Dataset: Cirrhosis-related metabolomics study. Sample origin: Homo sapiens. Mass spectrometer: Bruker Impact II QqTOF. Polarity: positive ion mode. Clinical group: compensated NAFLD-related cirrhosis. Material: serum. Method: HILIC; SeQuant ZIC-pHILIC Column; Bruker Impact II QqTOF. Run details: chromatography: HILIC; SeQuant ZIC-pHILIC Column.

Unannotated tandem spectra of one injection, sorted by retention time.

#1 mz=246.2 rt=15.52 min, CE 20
246.2 <100>

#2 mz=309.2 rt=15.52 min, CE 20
84.1 <78>
309.2 <100>

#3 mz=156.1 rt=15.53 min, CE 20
83.1 <26>
110.1 <100>

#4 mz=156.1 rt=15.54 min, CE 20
83.1 <20>
99.0 <23>
110.1 <100>

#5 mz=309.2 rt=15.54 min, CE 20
84.1 <87>
130.1 <54>
225.1 <42>
273.2 <43>
309.2 <100>

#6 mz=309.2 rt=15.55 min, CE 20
84.1 <100>
128.1 <49>
273.1 <54>
291.2 <62>
309.2 <91>

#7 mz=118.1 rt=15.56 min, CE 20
118.1 <100>

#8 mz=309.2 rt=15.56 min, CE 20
84.1 <88>
291.2 <48>
309.2 <100>

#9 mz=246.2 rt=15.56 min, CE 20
70.1 <24>
246.2 <100>

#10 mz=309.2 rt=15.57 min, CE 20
84.1 <100>
128.1 <68>
130.1 <57>
273.2 <48>
291.2 <73>
309.2 <74>

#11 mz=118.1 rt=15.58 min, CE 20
118.1 <100>

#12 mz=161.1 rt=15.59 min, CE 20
84.1 <100>
130.1 <38>

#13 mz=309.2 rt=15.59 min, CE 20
84.1 <80>
128.1 <39>
225.1 <43>
273.2 <62>
291.2 <39>
309.2 <100>

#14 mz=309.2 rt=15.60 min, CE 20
84.1 <99>
128.1 <47>
225.1 <50>
273.2 <55>
291.2 <43>
309.2 <100>

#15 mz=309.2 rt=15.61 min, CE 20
84.1 <82>
128.1 <83>
130.1 <36>
147.1 <25>
225.1 <32>
273.1 <40>
291.2 <33>
309.2 <100>

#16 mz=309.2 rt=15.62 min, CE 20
84.1 <91>
128.1 <59>
130.1 <54>
225.1 <47>
273.2 <72>
291.2 <47>
309.2 <100>

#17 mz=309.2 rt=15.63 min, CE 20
84.1 <87>
128.1 <62>
130.1 <50>
225.1 <59>
273.2 <72>
291.2 <31>
309.2 <100>

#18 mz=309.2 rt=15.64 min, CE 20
84.1 <82>
128.1 <51>
130.1 <37>
225.1 <33>
273.2 <53>
291.2 <40>
309.2 <100>

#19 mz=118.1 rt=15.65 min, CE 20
118.1 <100>

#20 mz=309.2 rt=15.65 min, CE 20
84.1 <100>
128.1 <59>
130.1 <40>
225.1 <39>
273.2 <54>
291.2 <38>
309.2 <79>

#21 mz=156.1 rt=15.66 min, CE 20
83.1 <32>
99.0 <22>
110.1 <100>

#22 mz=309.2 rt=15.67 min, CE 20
81.0 <26>
84.1 <100>
128.1 <46>
130.1 <16>
147.1 <17>
225.1 <28>
273.2 <39>
291.2 <37>
309.2 <60>

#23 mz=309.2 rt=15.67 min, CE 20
84.1 <94>
128.1 <53>
130.1 <39>
225.1 <48>
273.2 <43>
291.2 <61>
309.2 <100>

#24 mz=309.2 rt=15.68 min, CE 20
84.1 <99>
128.1 <60>
130.1 <36>
225.1 <36>
273.2 <50>
291.2 <37>
309.2 <100>

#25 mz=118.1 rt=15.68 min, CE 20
118.1 <100>

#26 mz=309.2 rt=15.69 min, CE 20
84.1 <97>
128.1 <65>
130.1 <57>
225.1 <39>
273.2 <44>
291.2 <37>
309.2 <100>

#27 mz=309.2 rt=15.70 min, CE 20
81.0 <15>
84.1 <89>
86.1 <14>
128.1 <52>
130.1 <35>
225.1 <39>
273.2 <42>
291.2 <27>
309.2 <100>

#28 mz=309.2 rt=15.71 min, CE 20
84.1 <94>
128.1 <46>
130.1 <38>
225.1 <44>
273.2 <56>
291.2 <34>
309.2 <100>

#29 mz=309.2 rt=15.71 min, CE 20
84.1 <97>
128.1 <66>
130.1 <45>
225.1 <50>
273.2 <48>
291.2 <45>
309.2 <100>

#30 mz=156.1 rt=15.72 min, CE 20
83.1 <26>
99.0 <48>
110.1 <100>

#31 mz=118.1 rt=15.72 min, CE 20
118.1 <100>

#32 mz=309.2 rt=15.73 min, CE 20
82.1 <15>
84.1 <100>
128.1 <45>
130.1 <43>
147.1 <17>
225.1 <42>
273.2 <40>
291.2 <39>
309.2 <85>

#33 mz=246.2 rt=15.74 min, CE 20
246.2 <100>

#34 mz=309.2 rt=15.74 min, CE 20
84.1 <82>
110.1 <13>
128.1 <53>
130.1 <41>
147.1 <15>
225.1 <43>
273.2 <50>
291.2 <40>
309.2 <100>

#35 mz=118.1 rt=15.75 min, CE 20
118.1 <100>

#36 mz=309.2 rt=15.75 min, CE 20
84.1 <99>
110.1 <15>
128.1 <53>
130.1 <38>
147.1 <14>
225.1 <34>
273.2 <49>
291.2 <36>
309.2 <100>

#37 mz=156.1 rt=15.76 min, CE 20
99.0 <22>
110.1 <100>

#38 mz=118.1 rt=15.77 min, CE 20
118.1 <100>

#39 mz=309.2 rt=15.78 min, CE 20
84.1 <96>
128.1 <75>
130.1 <43>
147.1 <18>
225.1 <47>
273.2 <55>
291.2 <35>
309.2 <100>

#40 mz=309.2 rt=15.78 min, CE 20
84.1 <100>
111.0 <18>
128.1 <68>
130.1 <33>
225.1 <42>
273.2 <46>
291.2 <50>
309.2 <97>

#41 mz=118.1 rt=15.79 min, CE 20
118.1 <100>

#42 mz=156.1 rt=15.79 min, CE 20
83.1 <28>
93.0 <31>
99.0 <33>
110.1 <100>

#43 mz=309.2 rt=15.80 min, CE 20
81.0 <18>
84.1 <100>
128.1 <61>
130.1 <37>
225.1 <36>
273.2 <43>
291.2 <46>
309.2 <90>

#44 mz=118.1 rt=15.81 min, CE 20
118.1 <100>

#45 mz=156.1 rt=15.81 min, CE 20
110.1 <100>
156.1 <21>

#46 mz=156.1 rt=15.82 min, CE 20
99.0 <28>
110.1 <100>

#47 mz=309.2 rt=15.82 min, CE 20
84.1 <74>
128.1 <67>
130.1 <42>
225.1 <38>
273.2 <60>
291.2 <47>
309.2 <100>

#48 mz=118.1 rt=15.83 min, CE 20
118.1 <100>

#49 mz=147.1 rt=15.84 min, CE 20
84.1 <100>

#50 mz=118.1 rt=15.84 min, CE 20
118.1 <100>

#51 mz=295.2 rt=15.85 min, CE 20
70.1 <94>
116.1 <100>
295.2 <87>

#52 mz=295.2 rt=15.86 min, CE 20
70.1 <81>
295.2 <100>

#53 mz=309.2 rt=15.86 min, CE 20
84.1 <87>
128.1 <46>
130.1 <31>
225.1 <41>
273.2 <53>
291.2 <33>
309.2 <100>

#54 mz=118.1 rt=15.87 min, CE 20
118.1 <100>

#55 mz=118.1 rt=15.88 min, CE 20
118.1 <100>

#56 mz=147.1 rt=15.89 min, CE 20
84.1 <100>
130.1 <20>

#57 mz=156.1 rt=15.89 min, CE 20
83.1 <24>
99.0 <32>
110.1 <100>

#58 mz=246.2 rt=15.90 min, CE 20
70.1 <34>
246.2 <100>

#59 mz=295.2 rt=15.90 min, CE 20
70.1 <100>
116.1 <89>
259.1 <69>

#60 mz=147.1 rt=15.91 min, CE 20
84.1 <100>
130.1 <22>

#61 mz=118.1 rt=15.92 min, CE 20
118.1 <100>

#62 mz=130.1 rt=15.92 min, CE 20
84.1 <100>

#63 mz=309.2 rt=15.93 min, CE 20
84.1 <100>
128.1 <52>
130.1 <26>
225.1 <36>
273.2 <46>
291.2 <45>
309.2 <92>

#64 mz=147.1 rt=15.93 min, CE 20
84.1 <100>
130.1 <17>

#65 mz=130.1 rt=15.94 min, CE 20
84.1 <100>

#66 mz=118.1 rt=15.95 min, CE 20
118.1 <100>

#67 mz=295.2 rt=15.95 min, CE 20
70.1 <89>
116.1 <59>
147.1 <39>
259.1 <58>
295.2 <100>

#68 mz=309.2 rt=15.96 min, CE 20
84.1 <95>
128.1 <94>
130.1 <52>
225.1 <53>
273.2 <65>
291.2 <52>
309.2 <100>

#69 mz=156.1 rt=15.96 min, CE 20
83.1 <24>
110.1 <100>

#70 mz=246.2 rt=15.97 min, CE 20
88.1 <35>
246.2 <100>

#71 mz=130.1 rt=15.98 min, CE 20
84.1 <100>

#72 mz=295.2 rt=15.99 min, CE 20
70.1 <92>
116.1 <80>
130.1 <42>
147.1 <100>
259.1 <47>
277.1 <26>
295.2 <84>

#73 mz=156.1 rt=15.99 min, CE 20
83.1 <18>
110.1 <100>

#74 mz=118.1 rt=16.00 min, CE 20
118.1 <100>

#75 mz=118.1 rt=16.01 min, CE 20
118.1 <100>

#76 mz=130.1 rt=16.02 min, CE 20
70.1 <9>
84.1 <100>
85.1 <9>
130.1 <16>

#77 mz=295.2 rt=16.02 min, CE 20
70.1 <17>
84.1 <25>
114.1 <6>
116.1 <15>
130.1 <42>
131.1 <5>
147.1 <100>
148.1 <11>
259.1 <9>
295.2 <17>

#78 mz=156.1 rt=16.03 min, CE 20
83.1 <27>
110.1 <100>

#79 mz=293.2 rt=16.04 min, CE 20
70.1 <3>
84.1 <25>
116.1 <7>
130.1 <43>
147.1 <100>
148.1 <6>
259.1 <3>
277.1 <3>

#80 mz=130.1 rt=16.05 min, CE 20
70.1 <10>
84.1 <100>
85.1 <8>
130.1 <14>

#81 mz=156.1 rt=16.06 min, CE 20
83.1 <26>
110.1 <100>

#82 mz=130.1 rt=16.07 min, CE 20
70.1 <6>
84.1 <100>
85.1 <5>
130.1 <15>

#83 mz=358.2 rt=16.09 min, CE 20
212.1 <100>

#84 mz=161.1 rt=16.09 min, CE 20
84.1 <100>

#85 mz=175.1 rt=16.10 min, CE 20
70.1 <100>

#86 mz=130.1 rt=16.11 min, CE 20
70.1 <3>
84.1 <100>
85.1 <5>
130.1 <15>

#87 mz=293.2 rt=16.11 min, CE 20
84.1 <27>
130.1 <46>
131.1 <4>
147.1 <100>
148.1 <7>

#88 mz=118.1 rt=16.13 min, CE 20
118.1 <100>

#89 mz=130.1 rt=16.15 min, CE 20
70.1 <3>
84.1 <100>
85.1 <7>
130.1 <17>

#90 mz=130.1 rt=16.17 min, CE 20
70.1 <3>
84.1 <100>
85.1 <6>
130.1 <18>

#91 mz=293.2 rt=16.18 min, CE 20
84.1 <24>
129.1 <2>
130.1 <38>
131.1 <2>
147.1 <100>
148.1 <7>

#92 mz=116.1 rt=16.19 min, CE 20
70.1 <100>

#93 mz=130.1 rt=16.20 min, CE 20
70.1 <3>
84.1 <100>
85.1 <5>
130.1 <16>

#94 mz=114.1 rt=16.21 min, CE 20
70.1 <100>

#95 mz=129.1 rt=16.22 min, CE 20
84.1 <100>
85.1 <5>

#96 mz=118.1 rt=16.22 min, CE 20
118.1 <100>

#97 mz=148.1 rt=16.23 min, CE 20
67.1 <4>
84.1 <100>
85.1 <6>
130.1 <16>

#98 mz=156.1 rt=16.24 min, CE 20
110.1 <100>

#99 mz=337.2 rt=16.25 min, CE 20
337.2 <100>

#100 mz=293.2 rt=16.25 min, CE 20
84.1 <27>
129.1 <2>
130.1 <44>
131.1 <2>
147.1 <100>
148.1 <7>
